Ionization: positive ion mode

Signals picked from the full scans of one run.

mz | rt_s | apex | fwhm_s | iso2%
675.258 | 899 | 5.5e1 | 3 | -
951.575 | 899 | 5.2e1 | 7 | -
627.077 | 899 | 5.1e1 | 4 | -
762.199 | 899 | 4.2e1 | 4 | -
1290.535 | 899 | 6.2e1 | 8 | 82
1307.536 | 899 | 5.8e1 | 8 | -
1309.552 | 899 | 4.8e1 | 8 | -
744.285 | 899 | 4.4e1 | 4 | -
760.288 | 899 | 4.2e1 | 6 | -
698.265 | 899 | 3.8e1 | 4 | -
1861.833 | 900 | 1.2e2 | 4 | -
660.255 | 900 | 1.0e2 | 7 | -
1279.504 | 900 | 9.6e1 | 10 | 64
692.275 | 900 | 9.4e1 | 10 | -
610.274 | 900 | 6.9e1 | 8 | -
729.175 | 900 | 6.6e1 | 10 | -
711.299 | 900 | 5.8e1 | 4 | -
674.274 | 900 | 5.3e1 | 5 | -
743.268 | 900 | 5.0e1 | 4 | -
721.282 | 900 | 1.4e2 | 9 | -
1861.804 | 900 | 1.2e2 | 9 | -
1275.560 | 900 | 1.1e2 | 9 | -
626.586 | 900 | 8.5e1 | 5 | -
682.265 | 900 | 8.4e1 | 10 | -
733.270 | 900 | 6.3e1 | 4 | -
697.291 | 900 | 5.8e1 | 4 | -
506.199 | 900 | 5.7e1 | 7 | -
1293.556 | 900 | 5.4e1 | 8 | -
1349.459 | 900 | 5.3e1 | 3 | -
611.269 | 900 | 4.1e1 | 5 | -
1010.555 | 900 | 3.5e1 | 6 | -
418.208 | 900 | 3.4e1 | 5 | -
717.273 | 901 | 1.1e2 | 10 | -
1245.036 | 901 | 1.1e2 | 3 | -
530.391 | 901 | 9.8e1 | 17 | -
735.264 | 901 | 8.7e1 | 9 | -
676.277 | 901 | 6.8e1 | 8 | -
697.276 | 901 | 6.8e1 | 4 | -
1289.517 | 901 | 6.5e1 | 5 | -
410.201 | 901 | 5.4e1 | 14 | -
1308.538 | 901 | 5.0e1 | 6 | -
589.252 | 901 | 4.7e1 | 7 | -
621.660 | 901 | 4.4e1 | 7 | -
680.311 | 901 | 3.9e1 | 5 | -
737.499 | 901 | 3.5e1 | 7 | -
737.288 | 901 | 1.1e2 | 5 | -
879.560 | 901 | 1.0e2 | 9 | -
503.362 | 901 | 8.9e1 | 4 | -
1589.860 | 901 | 8.3e1 | 9 | 58
1274.539 | 901 | 8.1e1 | 9 | -
887.415 | 901 | 6.2e1 | 5 | -
1864.827 | 901 | 4.8e1 | 8 | -
661.257 | 901 | 4.6e1 | 8 | -
111.520 | 901 | 4.1e1 | 18 | -
710.280 | 902 | 1.3e2 | 7 | -
715.269 | 902 | 1.2e2 | 9 | -
1255.523 | 902 | 1.0e2 | 9 | -
789.488 | 902 | 9.2e1 | 5 | -
712.295 | 902 | 6.0e1 | 5 | -
117.961 | 902 | 5.6e1 | 35 | -
693.273 | 902 | 5.4e1 | 6 | -
607.291 | 902 | 5.3e1 | 5 | -
744.282 | 902 | 4.8e1 | 6 | -
835.459 | 902 | 4.7e1 | 4 | -
789.950 | 902 | 4.2e1 | 6 | -
1347.465 | 902 | 3.9e1 | 5 | -
884.478 | 902 | 3.8e1 | 5 | -
418.200 | 902 | 3.7e1 | 4 | -
695.300 | 902 | 1.2e2 | 9 | -
409.197 | 902 | 1.1e2 | 4 | -
725.462 | 902 | 1.0e2 | 9 | -
702.273 | 902 | 9.7e1 | 10 | -
668.259 | 902 | 9.3e1 | 11 | -
700.275 | 902 | 8.5e1 | 11 | -
519.369 | 902 | 7.4e1 | 7 | -
664.418 | 902 | 6.8e1 | 4 | -
798.954 | 902 | 5.4e1 | 7 | -
790.940 | 902 | 4.4e1 | 3 | -
666.270 | 902 | 4.3e1 | 8 | -
754.276 | 902 | 4.1e1 | 5 | -
605.382 | 902 | 3.6e1 | 5 | -
751.264 | 902 | 3.5e1 | 4 | -
513.359 | 903 | 1.2e2 | 8 | -
715.414 | 903 | 1.2e2 | 6 | -
541.391 | 903 | 1.1e2 | 6 | -
610.456 | 903 | 1.0e2 | 10 | -
691.271 | 903 | 9.0e1 | 12 | -
531.381 | 903 | 8.5e1 | 5 | -
667.256 | 903 | 8.3e1 | 9 | -
738.492 | 903 | 5.6e1 | 4 | -
905.493 | 903 | 5.6e1 | 9 | -
1349.446 | 903 | 4.9e1 | 4 | -
1266.518 | 903 | 4.8e1 | 3 | -
675.257 | 903 | 4.5e1 | 5 | -
1000.623 | 903 | 4.0e1 | 10 | -
893.497 | 903 | 3.6e1 | 8 | -
627.295 | 903 | 1.2e2 | 6 | -
683.267 | 903 | 1.1e2 | 10 | -
1244.059 | 903 | 8.8e1 | 3 | -
772.513 | 903 | 7.4e1 | 13 | -
749.278 | 903 | 6.0e1 | 4 | -
1272.522 | 903 | 5.3e1 | 9 | -
821.501 | 903 | 5.3e1 | 4 | -
753.275 | 903 | 5.0e1 | 6 | -
487.340 | 903 | 4.9e1 | 9 | -
140.995 | 903 | 3.5e1 | 4 | -
690.290 | 904 | 1.5e2 | 10 | -
742.277 | 904 | 8.7e1 | 10 | -
665.268 | 904 | 8.3e1 | 10 | -
728.298 | 904 | 7.2e1 | 8 | -
731.255 | 904 | 6.9e1 | 6 | -
716.259 | 904 | 5.4e1 | 6 | -
842.538 | 904 | 5.3e1 | 8 | -
758.280 | 904 | 4.4e1 | 3 | -
1273.535 | 904 | 1.0e2 | 9 | -
626.466 | 904 | 7.4e1 | 12 | -
1401.784 | 904 | 6.8e1 | 3 | -
711.297 | 904 | 6.4e1 | 5 | -
726.472 | 904 | 5.6e1 | 9 | -
696.319 | 904 | 4.7e1 | 5 | -
418.203 | 904 | 3.7e1 | 4 | -
720.275 | 905 | 1.0e2 | 6 | -
1383.770 | 905 | 8.0e1 | 4 | -
684.270 | 905 | 7.9e1 | 6 | -
864.556 | 905 | 6.3e1 | 6 | -
1240.219 | 905 | 3.7e1 | 4 | -
598.420 | 905 | 9.4e1 | 5 | -
101.507 | 905 | 5.9e1 | 44 | -
724.449 | 905 | 5.4e1 | 8 | -
866.562 | 905 | 4.6e1 | 6 | -
790.463 | 906 | 9.2e1 | 3 | -
138.980 | 906 | 8.4e1 | 49 | -
739.306 | 906 | 4.7e1 | 7 | -
790.954 | 906 | 4.6e1 | 4 | -
628.025 | 906 | 3.7e1 | 4 | -
691.450 | 906 | 9.6e1 | 9 | -
756.544 | 906 | 7.8e1 | 6 | -
990.560 | 906 | 6.8e1 | 11 | -
572.474 | 906 | 6.3e1 | 8 | -
935.566 | 906 | 4.4e1 | 8 | -
833.426 | 906 | 3.9e1 | 3 | -
770.480 | 907 | 9.6e1 | 7 | -
984.587 | 907 | 9.0e1 | 7 | -
660.244 | 907 | 7.9e1 | 3 | -
565.418 | 907 | 7.5e1 | 5 | -
990.548 | 907 | 6.8e1 | 5 | -
812.434 | 907 | 6.6e1 | 3 | -
519.391 | 907 | 5.7e1 | 4 | -
665.418 | 907 | 5.5e1 | 8 | -
994.557 | 907 | 5.3e1 | 4 | -
693.447 | 907 | 4.9e1 | 5 | -
965.512 | 907 | 4.7e1 | 6 | -
894.493 | 907 | 4.2e1 | 10 | -
144.984 | 907 | 3.6e1 | 13 | -
970.611 | 907 | 1.4e2 | 10 | -
791.446 | 907 | 1.2e2 | 5 | -
784.489 | 907 | 9.5e1 | 8 | -
331.283 | 907 | 7.1e1 | 9 | -
886.500 | 907 | 6.9e1 | 6 | -
871.409 | 907 | 6.9e1 | 4 | -
877.544 | 907 | 6.6e1 | 5 | -
858.444 | 907 | 6.2e1 | 2 | -
626.454 | 907 | 6.0e1 | 6 | -
737.490 | 907 | 5.9e1 | 8 | -
499.344 | 907 | 3.7e1 | 5 | -
793.446 | 908 | 1.4e2 | 4 | -
783.468 | 908 | 1.2e2 | 10 | -
115.965 | 908 | 1.2e2 | 33 | -
402.202 | 908 | 1.1e2 | 4 | -
761.478 | 908 | 1.0e2 | 4 | -
496.242 | 908 | 8.3e1 | 8 | -
730.461 | 908 | 7.9e1 | 8 | -
557.389 | 908 | 7.2e1 | 5 | -
821.462 | 908 | 7.2e1 | 6 | -
820.454 | 908 | 6.5e1 | 4 | -
517.358 | 908 | 5.9e1 | 7 | -
497.244 | 908 | 5.8e1 | 4 | -
791.955 | 908 | 5.4e1 | 5 | -
719.410 | 908 | 1.3e2 | 5 | -
713.381 | 908 | 9.1e1 | 6 | -
595.466 | 908 | 7.1e1 | 8 | -
190.002 | 908 | 6.1e1 | 8 | -
870.416 | 908 | 5.7e1 | 6 | -
693.435 | 908 | 4.4e1 | 5 | -
545.379 | 908 | 3.9e1 | 4 | -
774.520 | 909 | 1.5e2 | 6 | -
804.478 | 909 | 1.5e2 | 5 | -
769.522 | 909 | 1.4e2 | 5 | -
709.472 | 909 | 1.2e2 | 8 | -
679.366 | 909 | 9.9e1 | 3 | -
539.376 | 909 | 9.7e1 | 6 | -
707.469 | 909 | 8.1e1 | 9 | -
674.430 | 909 | 7.2e1 | 5 | -
697.382 | 909 | 5.7e1 | 4 | -
720.423 | 909 | 5.7e1 | 5 | -
477.318 | 909 | 8.5e1 | 5 | -
814.496 | 909 | 8.4e1 | 5 | -
748.470 | 909 | 8.1e1 | 5 | -
838.556 | 909 | 8.0e1 | 3 | -
806.518 | 909 | 7.6e1 | 4 | -
182.962 | 909 | 6.9e1 | 36 | -
649.415 | 909 | 6.3e1 | 17 | -
643.449 | 909 | 6.1e1 | 5 | -
607.310 | 909 | 5.0e1 | 6 | -
827.551 | 909 | 4.8e1 | 4 | -
949.522 | 909 | 4.7e1 | 6 | -
676.289 | 909 | 3.7e1 | 9 | -
673.435 | 910 | 1.2e2 | 15 | -
754.482 | 910 | 1.0e2 | 5 | -
826.558 | 910 | 8.8e1 | 10 | -
692.445 | 910 | 6.9e1 | 9 | -
736.496 | 910 | 5.1e1 | 9 | -
833.489 | 910 | 4.8e1 | 5 | -
757.550 | 910 | 4.2e1 | 7 | -
650.426 | 910 | 4.0e1 | 4 | -
763.445 | 910 | 7.5e1 | 4 | -
689.421 | 910 | 5.8e1 | 6 | -
699.431 | 910 | 5.1e1 | 6 | -
834.545 | 910 | 3.7e1 | 5 | -
616.412 | 911 | 1.2e2 | 6 | -
515.368 | 911 | 1.2e2 | 5 | -
852.581 | 911 | 8.8e1 | 7 | -
837.470 | 911 | 5.9e1 | 5 | -
631.414 | 911 | 5.3e1 | 5 | -
705.279 | 911 | 4.9e1 | 4 | -
432.226 | 911 | 4.6e1 | 5 | -
659.411 | 911 | 3.8e1 | 5 | -
691.291 | 911 | 1.3e2 | 9 | -
685.284 | 911 | 1.1e2 | 6 | -
572.474 | 911 | 8.3e1 | 22 | -
519.402 | 911 | 7.0e1 | 4 | -
243.885 | 911 | 6.4e1 | 12 | -
885.512 | 911 | 5.6e1 | 6 | -
717.278 | 911 | 5.1e1 | 3 | -
903.464 | 911 | 4.3e1 | 7 | -
841.549 | 912 | 1.4e2 | 12 | -
790.506 | 912 | 1.3e2 | 4 | -
112.016 | 912 | 1.2e2 | 45 | -
688.302 | 912 | 8.5e1 | 6 | -
769.563 | 912 | 8.0e1 | 4 | -
1209.529 | 912 | 4.1e1 | 4 | -
273.258 | 912 | 3.5e1 | 4 | -
504.241 | 912 | 9.4e1 | 9 | -
530.398 | 912 | 7.6e1 | 8 | -
701.276 | 912 | 6.8e1 | 8 | -
505.241 | 912 | 6.3e1 | 8 | -
381.241 | 912 | 4.6e1 | 8 | -
731.466 | 912 | 4.3e1 | 4 | -
868.583 | 912 | 4.0e1 | 3 | -
391.282 | 912 | 3.7e1 | 11 | -
702.476 | 913 | 1.5e2 | 9 | -
883.505 | 913 | 1.4e2 | 12 | -
878.553 | 913 | 4.8e1 | 5 | -
605.243 | 913 | 4.7e1 | 7 | -
677.205 | 913 | 3.7e1 | 4 | -
990.538 | 913 | 1.1e2 | 8 | -
595.475 | 913 | 9.2e1 | 6 | -
673.288 | 914 | 1.2e2 | 10 | 88
771.490 | 914 | 1.2e2 | 4 | -
719.285 | 914 | 5.9e1 | 4 | -
821.478 | 914 | 5.0e1 | 8 | -
737.299 | 914 | 4.5e1 | 3 | -
738.504 | 914 | 4.5e1 | 3 | -
145.956 | 914 | 3.8e1 | 29 | -
672.287 | 914 | 1.0e2 | 6 | -
590.483 | 914 | 7.1e1 | 10 | -
947.501 | 914 | 6.6e1 | 7 | -
708.454 | 914 | 4.6e1 | 5 | -
804.495 | 915 | 1.3e2 | 10 | -
867.411 | 915 | 9.1e1 | 5 | -
638.285 | 915 | 8.8e1 | 7 | -
773.386 | 915 | 8.5e1 | 6 | -
503.352 | 915 | 8.5e1 | 13 | -
727.463 | 915 | 6.2e1 | 3 | -
646.402 | 915 | 6.0e1 | 7 | -
628.292 | 915 | 5.7e1 | 4 | -
907.478 | 915 | 5.2e1 | 8 | -
184.985 | 915 | 4.8e1 | 10 | -
720.444 | 915 | 4.7e1 | 3 | -
537.406 | 915 | 4.5e1 | 4 | -
545.387 | 915 | 4.2e1 | 6 | -
497.320 | 915 | 3.8e1 | 6 | -
627.280 | 915 | 1.4e2 | 8 | 23
639.274 | 915 | 1.3e2 | 4 | -
822.545 | 915 | 1.2e2 | 3 | -
751.386 | 915 | 1.2e2 | 7 | -
658.283 | 915 | 1.2e2 | 8 | -
519.385 | 915 | 1.1e2 | 6 | -
767.489 | 915 | 1.1e2 | 6 | -
1213.548 | 915 | 8.2e1 | 7 | 60
789.940 | 915 | 7.3e1 | 6 | -
517.382 | 915 | 6.5e1 | 7 | -
733.363 | 915 | 6.2e1 | 5 | -
769.388 | 915 | 6.0e1 | 6 | -
665.408 | 915 | 5.5e1 | 3 | -
349.133 | 915 | 5.1e1 | 7 | -
664.417 | 915 | 5.1e1 | 6 | -
573.385 | 915 | 4.4e1 | 2 | -
849.555 | 915 | 3.7e1 | 6 | -
711.359 | 916 | 1.3e2 | 7 | -
705.436 | 916 | 6.9e1 | 5 | -
777.435 | 916 | 6.7e1 | 3 | -
593.855 | 916 | 6.3e1 | 3 | -
556.376 | 916 | 6.1e1 | 13 | -
516.351 | 916 | 5.7e1 | 5 | -
644.269 | 916 | 5.7e1 | 6 | -
887.402 | 916 | 5.6e1 | 3 | -
647.396 | 916 | 5.5e1 | 6 | -
607.273 | 916 | 1.1e2 | 9 | -
645.404 | 916 | 1.0e2 | 6 | -
475.306 | 916 | 1.0e2 | 6 | -
699.416 | 916 | 9.5e1 | 10 | -
640.279 | 916 | 9.4e1 | 14 | -
869.392 | 916 | 7.8e1 | 6 | -
724.422 | 916 | 7.6e1 | 5 | -
660.408 | 916 | 6.9e1 | 8 | -
335.259 | 916 | 6.6e1 | 16 | -
856.433 | 916 | 5.6e1 | 7 | -
676.272 | 916 | 4.6e1 | 6 | -
631.405 | 916 | 4.3e1 | 4 | -
594.684 | 916 | 3.7e1 | 5 | -
659.273 | 917 | 1.4e2 | 3 | -
609.276 | 917 | 1.4e2 | 8 | -
735.404 | 917 | 1.2e2 | 8 | -
863.557 | 917 | 1.0e2 | 14 | -
753.474 | 917 | 9.4e1 | 12 | -
410.198 | 917 | 9.3e1 | 6 | -
663.411 | 917 | 9.0e1 | 8 | -
810.403 | 917 | 6.6e1 | 6 | -
726.477 | 917 | 5.7e1 | 7 | -
277.277 | 917 | 4.3e1 | 5 | -
864.550 | 917 | 4.0e1 | 6 | -
652.259 | 917 | 3.6e1 | 5 | -
637.278 | 917 | 1.4e2 | 5 | -
595.493 | 917 | 1.4e2 | 4 | -
715.426 | 917 | 1.1e2 | 5 | -
596.497 | 917 | 9.6e1 | 3 | -
678.374 | 917 | 8.7e1 | 6 | -
597.497 | 917 | 8.4e1 | 7 | -
766.483 | 917 | 8.1e1 | 10 | -
700.441 | 917 | 7.0e1 | 4 | -
695.365 | 917 | 6.7e1 | 3 | -
809.432 | 917 | 5.9e1 | 9 | -
756.562 | 918 | 6.8e1 | 4 | -
651.229 | 918 | 4.5e1 | 5 | -
710.465 | 918 | 4.4e1 | 5 | -
718.405 | 918 | 1.2e2 | 8 | -
610.284 | 918 | 7.9e1 | 5 | -
633.415 | 918 | 5.6e1 | 6 | -
631.237 | 918 | 3.6e1 | 7 | -
608.272 | 919 | 8.7e1 | 9 | -
617.423 | 919 | 5.8e1 | 4 | -
611.287 | 919 | 9.0e1 | 7 | -
615.261 | 919 | 6.8e1 | 8 | -
706.417 | 919 | 6.8e1 | 5 | -
243.882 | 919 | 5.3e1 | 4 | -
282.276 | 919 | 5.0e1 | 4 | -
184.984 | 919 | 4.6e1 | 5 | -
708.464 | 919 | 4.3e1 | 6 | -
843.474 | 920 | 6.7e1 | 4 | -
644.288 | 920 | 5.4e1 | 7 | -
871.399 | 920 | 3.5e1 | 6 | -
719.428 | 920 | 1.1e2 | 4 | -
769.552 | 920 | 9.8e1 | 5 | -
628.464 | 920 | 8.3e1 | 5 | -
772.487 | 920 | 6.6e1 | 6 | -
1022.550 | 920 | 4.6e1 | 6 | -
111.520 | 920 | 4.5e1 | 19 | -
850.551 | 920 | 3.9e1 | 3 | -
681.416 | 920 | 3.4e1 | 3 | -
585.449 | 921 | 1.1e2 | 5 | -
727.473 | 921 | 9.6e1 | 8 | -
714.473 | 921 | 8.3e1 | 7 | -
728.472 | 921 | 8.1e1 | 7 | -
1022.566 | 921 | 4.2e1 | 5 | -
539.370 | 921 | 3.9e1 | 4 | -
788.498 | 921 | 1.1e2 | 8 | -
727.484 | 921 | 1.0e2 | 6 | -
845.480 | 921 | 8.2e1 | 10 | -
755.461 | 921 | 6.2e1 | 5 | -
641.481 | 921 | 5.9e1 | 6 | -
702.456 | 921 | 5.2e1 | 7 | -
401.202 | 921 | 4.9e1 | 6 | -
425.212 | 922 | 1.3e2 | 7 | -
760.457 | 922 | 1.0e2 | 6 | -
725.360 | 922 | 7.8e1 | 6 | -
717.425 | 922 | 7.6e1 | 3 | -
383.152 | 922 | 5.3e1 | 3 | -
888.448 | 922 | 4.9e1 | 5 | -
878.583 | 922 | 4.6e1 | 3 | -
633.442 | 922 | 4.5e1 | 4 | -
864.569 | 922 | 4.5e1 | 5 | -
821.471 | 922 | 1.4e2 | 7 | -
381.158 | 922 | 1.4e2 | 7 | -
808.519 | 922 | 1.3e2 | 3 | -
585.444 | 922 | 1.1e2 | 10 | -
1001.632 | 922 | 1.1e2 | 8 | -
587.402 | 922 | 1.0e2 | 7 | -
798.512 | 922 | 1.0e2 | 5 | -
842.438 | 922 | 8.7e1 | 3 | -
